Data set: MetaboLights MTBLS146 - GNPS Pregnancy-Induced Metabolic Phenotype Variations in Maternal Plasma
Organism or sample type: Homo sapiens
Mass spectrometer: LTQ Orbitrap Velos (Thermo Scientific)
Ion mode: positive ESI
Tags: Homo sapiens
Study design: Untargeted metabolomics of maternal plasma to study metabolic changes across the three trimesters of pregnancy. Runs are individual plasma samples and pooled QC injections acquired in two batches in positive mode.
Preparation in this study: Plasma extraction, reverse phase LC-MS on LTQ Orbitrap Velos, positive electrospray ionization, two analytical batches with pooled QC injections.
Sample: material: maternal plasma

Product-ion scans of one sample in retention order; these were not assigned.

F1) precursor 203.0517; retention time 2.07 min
Peak m/z	I
83.0558	18
115.1120	34
125.1473	13
130.1735	4
133.1392	41
143.1382	100
146.1925	5
158.1125	91
161.0823	5
164.9969	16
167.1577	5
172.1017	59
175.1133	16
185.0219	56
186.2184	10

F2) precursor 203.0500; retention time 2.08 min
Peak m/z	I
71.9669	9
116.0998	34
125.0388	17
126.1182	15
133.1770	33
143.0127	84
158.0984	55
159.1059	6
160.1292	8
171.1467	12
172.1708	100
175.1866	10
185.1080	36
188.2394	5

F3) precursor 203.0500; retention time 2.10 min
Peak m/z	I
83.0317	14
113.0072	6
143.0470	61
158.1837	63
161.1825	8
172.1079	100
185.0454	60
185.8988	5

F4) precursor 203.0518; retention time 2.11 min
Peak m/z	I
113.0372	12
115.0927	11
116.1247	34
118.0877	5
125.1491	15
133.1690	46
143.1112	100
144.0932	8
157.0863	5
158.1906	67
159.0565	7
160.1752	4
172.1618	91
172.9853	5
185.0724	71
186.1345	17

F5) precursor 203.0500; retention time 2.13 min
Peak m/z	I
83.0387	9
88.1135	44
100.0192	36
116.1429	96
125.1639	11
127.1562	9
143.1227	98
146.0278	11
157.0392	5
158.1294	44
158.9810	16
160.0167	11
172.1504	100
173.2176	6
175.0798	32
185.0674	62
186.0934	5
187.1802	11

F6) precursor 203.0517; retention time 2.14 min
Peak m/z	I
143.0068	89
172.1330	100
172.9914	5
175.1245	9
185.0990	90
188.1863	6

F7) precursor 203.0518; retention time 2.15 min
Peak m/z	I
88.1079	17
115.1022	21
125.1012	21
130.0185	6
133.1368	36
143.0951	100
158.1630	60
170.9082	5
172.0999	93
175.1667	17
184.0756	5
185.1443	49

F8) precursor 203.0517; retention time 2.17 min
Peak m/z	I
113.1163	9
126.1674	9
133.1064	33
140.1860	4
160.1857	8
175.1508	11
185.1212	100
186.2247	17

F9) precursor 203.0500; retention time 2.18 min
Peak m/z	I
83.0294	15
133.1266	35
142.1412	4
143.1446	100
158.1852	86
159.1645	28
160.0294	14
174.1548	10
175.1866	8
185.1706	65
186.2213	8
188.1777	5

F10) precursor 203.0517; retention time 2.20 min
Peak m/z	I
113.1297	14
115.1558	25
116.1362	39
143.0533	82
158.1871	92
172.0731	66
174.1031	5
175.1212	19
185.0601	100
186.0738	11

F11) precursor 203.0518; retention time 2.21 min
Peak m/z	I
70.1003	9
116.1236	22
125.1578	13
126.1560	14
133.0531	29
143.0746	36
158.1550	60
159.1210	14
171.1766	5
172.1846	100
175.1501	18
185.1103	47
186.1915	9

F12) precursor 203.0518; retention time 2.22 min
Peak m/z	I
115.1326	25
143.1851	73
145.9716	8
158.2012	56
159.2030	10
160.0153	6
161.0557	5
172.2005	100
175.1666	17
185.1534	85
186.2053	23

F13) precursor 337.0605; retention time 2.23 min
Peak m/z	I
132.0506	9
138.0779	8
146.0293	5
175.0516	24
178.0262	4
203.0715	100
204.0098	71
217.0729	68
221.0798	12
233.0738	19
247.0789	95
275.1351	6
279.1023	61
291.0937	11
293.1263	11

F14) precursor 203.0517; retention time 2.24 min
Peak m/z	I
100.0983	63
115.1326	16
116.1512	36
126.1168	23
130.1693	9
133.1498	32
142.9985	51
147.1105	4
158.1474	71
161.1927	7
172.1577	100
172.9832	5
175.0886	16
185.1267	57

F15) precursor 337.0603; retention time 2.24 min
Peak m/z	I
132.0266	8
138.0997	8
146.0316	5
175.0477	26
178.0370	4
203.0632	100
204.0178	75
217.0743	70
221.0749	13
233.0641	20
247.0963	97
275.1822	6
279.1140	67
291.1013	11
293.1267	12

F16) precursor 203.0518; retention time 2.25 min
Peak m/z	I
70.0776	12
72.0676	4
100.1241	27
115.0876	42
116.1309	50
126.0752	22
132.0894	13
133.1281	27
143.0504	65
158.1418	36
159.1944	13
172.1460	100
175.1609	7
185.0903	63

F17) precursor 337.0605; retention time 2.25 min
Peak m/z	I
132.0113	9
138.0498	7
146.0480	4
175.0491	25
178.1159	4
203.0648	100
203.9938	75
217.0654	66
221.0543	13
233.0756	20
247.0767	93
275.1036	8
279.0882	65
291.0839	10
293.1305	11

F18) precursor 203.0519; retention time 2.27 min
Peak m/z	I
88.0722	16
100.0752	47
113.0534	7
115.1374	30
116.0593	46
125.1407	7
126.1638	23
133.0846	54
143.0757	49
158.1423	46
159.0081	8
160.1012	6
161.1602	7
167.1284	12
172.1547	100
175.1289	19
185.2306	64
186.1446	7

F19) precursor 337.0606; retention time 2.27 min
Peak m/z	I
132.0085	8
138.0715	8
146.0663	5
160.0638	4
175.0592	22
177.9848	5
203.0503	100
203.9833	68
217.0698	65
221.0789	13
233.0601	18
247.1078	85
275.0953	6
279.1011	59
291.1083	9
293.1140	11

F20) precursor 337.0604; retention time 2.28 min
Peak m/z	I
132.0640	9
138.1040	8
146.0540	5
175.1063	25
178.0489	5
203.1019	100
204.0309	77
217.0768	66
221.1089	12
233.0996	20
247.0887	87
275.1409	6
279.1262	64
291.1357	10
293.1741	11

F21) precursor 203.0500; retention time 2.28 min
Peak m/z	I
111.0651	5
114.1184	5
115.0822	17
116.0933	57
118.1055	5
131.9941	4
143.1740	65
143.9627	7
146.0940	4
150.1026	4
158.1329	67
159.1708	15
160.1977	15
171.1361	6
172.2212	100
174.1059	8
185.1415	78
188.1473	4

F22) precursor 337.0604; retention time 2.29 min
Peak m/z	I
132.0400	8
138.0691	7
146.0509	5
175.0490	22
203.0937	100
204.0202	72
217.0869	62
221.1007	11
233.0664	18
247.1277	90
275.1318	6
279.1285	64
291.1169	9
293.1341	11

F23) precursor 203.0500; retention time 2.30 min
Peak m/z	I
88.0773	30
100.1173	58
115.1280	26
116.1042	72
119.0598	7
125.1552	23
133.1003	40
143.0927	18
146.0482	14
157.1940	13
158.1818	72
159.1067	12
160.0510	14
167.0810	7
172.0729	100
175.1063	30
185.0815	82
188.1522	7

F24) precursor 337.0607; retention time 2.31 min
Peak m/z	I
132.0384	8
138.1172	8
146.1448	4
175.1001	25
178.0624	5
203.0920	100
204.0150	72
217.0922	66
221.0951	13
233.1024	22
247.1075	90
275.1544	7
279.1504	62
291.1389	9
293.1558	12

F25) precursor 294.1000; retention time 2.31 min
Peak m/z	I
132.1611	18
133.1442	11
160.1199	100
161.0983	80
247.1874	7
248.2241	11

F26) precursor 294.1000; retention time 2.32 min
Peak m/z	I
132.0581	19
133.0572	11
160.0316	100
161.0394	82
247.1250	6
248.0830	12

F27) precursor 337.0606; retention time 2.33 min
Peak m/z	I
132.0444	8
138.1230	8
175.0747	24
177.9713	5
203.1064	100
204.0476	70
217.1015	62
221.0917	12
233.1176	19
247.1167	87
275.1527	6
279.1383	65
291.1440	10
293.1345	12

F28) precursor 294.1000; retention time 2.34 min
Peak m/z	I
132.1069	21
133.0716	12
160.1247	100
161.0691	83
247.1211	6
248.1274	12

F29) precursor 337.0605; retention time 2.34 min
Peak m/z	I
132.0658	8
138.0797	7
146.0585	5
175.0869	24
203.0717	100
204.0173	72
217.0994	65
221.1239	13
233.0834	21
235.1897	4
247.1375	91
275.0973	6
279.1207	63
291.1031	10
293.1498	12

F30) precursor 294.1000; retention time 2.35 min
Peak m/z	I
132.1064	17
133.1276	9
160.1102	100
161.0963	64
247.1299	8
248.1758	10

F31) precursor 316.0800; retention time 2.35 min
Peak m/z	I
154.1417	23
156.1670	17
181.2044	13
183.0607	6
195.1255	19
199.1370	4
207.1475	8
211.1461	30
213.1834	9
225.1773	14
239.1689	100
253.2133	28
255.2031	8
258.1544	10
271.1709	32

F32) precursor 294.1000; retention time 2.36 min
Peak m/z	I
132.0762	19
133.0569	11
160.0522	100
161.0292	80
247.1068	6
248.1084	11

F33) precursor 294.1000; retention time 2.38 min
Peak m/z	I
132.0927	17
133.0917	8
160.0712	100
161.0557	63
247.1107	7
248.1363	10

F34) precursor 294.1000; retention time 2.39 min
Peak m/z	I
132.0663	18
133.0676	7
160.0328	100
161.0328	60
247.1111	7
248.1503	9

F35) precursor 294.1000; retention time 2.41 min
Peak m/z	I
132.0888	18
133.1093	9
160.0958	100
161.0732	67
247.1378	6
248.1423	11

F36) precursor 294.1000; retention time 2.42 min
Peak m/z	I
132.0523	17
133.1026	8
160.0587	100
161.0317	65
247.0967	7
248.1451	9

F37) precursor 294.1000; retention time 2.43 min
Peak m/z	I
132.0834	18
133.0893	10
160.0556	100
161.0632	79
247.1143	5
248.1407	12

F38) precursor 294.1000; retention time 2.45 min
Peak m/z	I
132.0904	19
133.1114	9
160.0714	100
161.0528	74
247.1678	5
248.1790	11

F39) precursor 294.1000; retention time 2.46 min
Peak m/z	I
132.0603	18
133.0337	7
160.0713	100
161.0510	59
247.1208	7
248.1191	9

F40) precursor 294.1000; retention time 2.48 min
Peak m/z	I
132.1217	18
133.0914	7
160.1107	100
161.0629	64
247.1232	7
248.1328	10

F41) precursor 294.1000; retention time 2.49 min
Peak m/z	I
132.0753	18
133.0683	9
160.0378	100
161.0478	76
247.1108	6
248.0902	12

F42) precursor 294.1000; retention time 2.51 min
Peak m/z	I
132.0935	18
133.0998	10
160.0788	100
161.0476	78
247.0973	6
248.1181	11

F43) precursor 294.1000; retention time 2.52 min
Peak m/z	I
132.0836	18
133.1039	9
160.0863	100
161.0795	67
247.1440	7
248.1304	11

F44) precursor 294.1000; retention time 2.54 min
Peak m/z	I
132.1098	18
133.1184	7
160.1271	100
161.0757	51
247.1781	7
248.1637	9

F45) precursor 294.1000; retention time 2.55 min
Peak m/z	I
132.1293	19
133.0918	10
160.0719	100
161.0694	77
247.1649	6
248.1509	12

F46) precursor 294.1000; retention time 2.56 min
Peak m/z	I
132.0757	19
133.1114	10
160.0721	100
161.0665	79
247.1376	7
248.1359	11

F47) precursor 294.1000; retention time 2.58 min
Peak m/z	I
132.0862	18
133.0818	10
160.0529	100
161.0525	79
247.1190	5
248.1472	13

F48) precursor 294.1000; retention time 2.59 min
Peak m/z	I
132.0992	18
133.0689	10
160.0741	100
161.0476	69
247.1141	7
248.1343	11

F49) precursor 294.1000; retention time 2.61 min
Peak m/z	I
132.1002	17
133.0785	9
160.0841	100
161.0424	67
247.1345	6
248.1603	10

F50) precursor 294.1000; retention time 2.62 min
Peak m/z	I
132.0638	19
133.0471	11
160.0723	100
161.0330	82
247.1257	7
248.0928	12

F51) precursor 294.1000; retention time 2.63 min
Peak m/z	I
132.1044	18
133.1196	10
160.0871	100
161.0947	80
247.1375	5
248.1538	11

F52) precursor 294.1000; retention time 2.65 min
Peak m/z	I
132.0612	18
133.0706	9
160.0518	100
161.0328	73
247.0817	7
248.1236	11

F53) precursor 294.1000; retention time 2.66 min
Peak m/z	I
132.0919	17
133.1047	12
160.0963	100
161.0851	83
247.1504	6
248.1454	14

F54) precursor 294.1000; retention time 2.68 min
Peak m/z	I
132.0855	19
133.0861	9
160.0790	100
161.0569	73
247.1966	6
248.1986	11

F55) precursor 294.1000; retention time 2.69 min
Peak m/z	I
132.1277	19
133.1232	7
160.0697	100
161.0738	56
247.1841	7
248.1711	7

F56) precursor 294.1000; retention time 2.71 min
Peak m/z	I
132.0993	19
133.1184	10
160.0658	100
161.0681	79
247.1709	6
248.1659	11

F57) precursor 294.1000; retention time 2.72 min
Peak m/z	I
132.0877	18
133.0712	8
160.0325	100
161.0256	58
247.1019	7
248.1703	9

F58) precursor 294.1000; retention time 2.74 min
Peak m/z	I
132.0996	18
133.1010	9
160.0919	100
161.0870	74
247.1806	7
248.1367	11

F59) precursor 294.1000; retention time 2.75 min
Peak m/z	I
132.0902	19
133.0875	12
160.0828	100
161.0707	91
247.1766	6
248.1447	15

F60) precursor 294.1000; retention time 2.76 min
Peak m/z	I
132.1043	17
133.1243	6
160.1080	100
161.0837	46
247.1119	7
248.1550	8

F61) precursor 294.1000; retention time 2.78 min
Peak m/z	I
132.0928	20
133.0683	9
160.0175	100
161.0405	62
247.0992	8
248.1205	10

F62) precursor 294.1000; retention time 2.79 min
Peak m/z	I
132.1059	18
133.0899	8
160.0703	100
161.0807	64
247.1676	6
248.1783	10

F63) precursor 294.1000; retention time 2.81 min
Peak m/z	I
132.0903	18
133.1229	10
160.0848	100
161.0770	78
247.1486	7
248.1301	12

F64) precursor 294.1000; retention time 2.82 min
Peak m/z	I
132.1053	18
133.0780	12
160.0616	100
161.0823	82
247.1410	6
248.1084	13

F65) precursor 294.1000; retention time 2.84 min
Peak m/z	I
132.1051	18
133.1139	11
160.1024	100
161.0697	83
247.1558	5
248.1712	12

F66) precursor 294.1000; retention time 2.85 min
Peak m/z	I
132.0875	19
133.1153	9
160.0901	100
161.0803	69
247.1559	6
248.1507	11

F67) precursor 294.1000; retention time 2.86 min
Peak m/z	I
132.0428	16
133.0631	8
160.0612	100
161.0354	59
247.0974	7
248.1096	9

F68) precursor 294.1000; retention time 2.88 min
Peak m/z	I
132.0736	18
133.0932	10
160.0585	100
161.0430	73
247.1174	6
248.1176	12

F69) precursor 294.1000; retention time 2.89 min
Peak m/z	I
132.0887	17
133.0840	10
160.0934	100
161.0581	74
247.1248	6
248.0958	11

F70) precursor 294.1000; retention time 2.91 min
Peak m/z	I
132.0614	19
133.0691	8
160.0498	100
161.0511	64
247.1268	7
248.1516	9

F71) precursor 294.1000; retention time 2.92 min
Peak m/z	I
132.0805	17
133.0886	7
160.0927	100
161.0512	58
247.1216	8
248.1600	8

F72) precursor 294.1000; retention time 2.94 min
Peak m/z	I
132.0895	19
133.0973	10
160.1063	100
161.0526	81
247.1588	6
248.1646	14

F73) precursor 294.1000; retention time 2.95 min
Peak m/z	I
132.1418	20
133.1260	9
160.0904	100
161.1101	78
247.1596	7
248.1251	11

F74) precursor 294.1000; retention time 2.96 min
Peak m/z	I
132.1238	18
133.1027	10
160.0890	100
161.0702	75
247.1571	5
248.1120	12
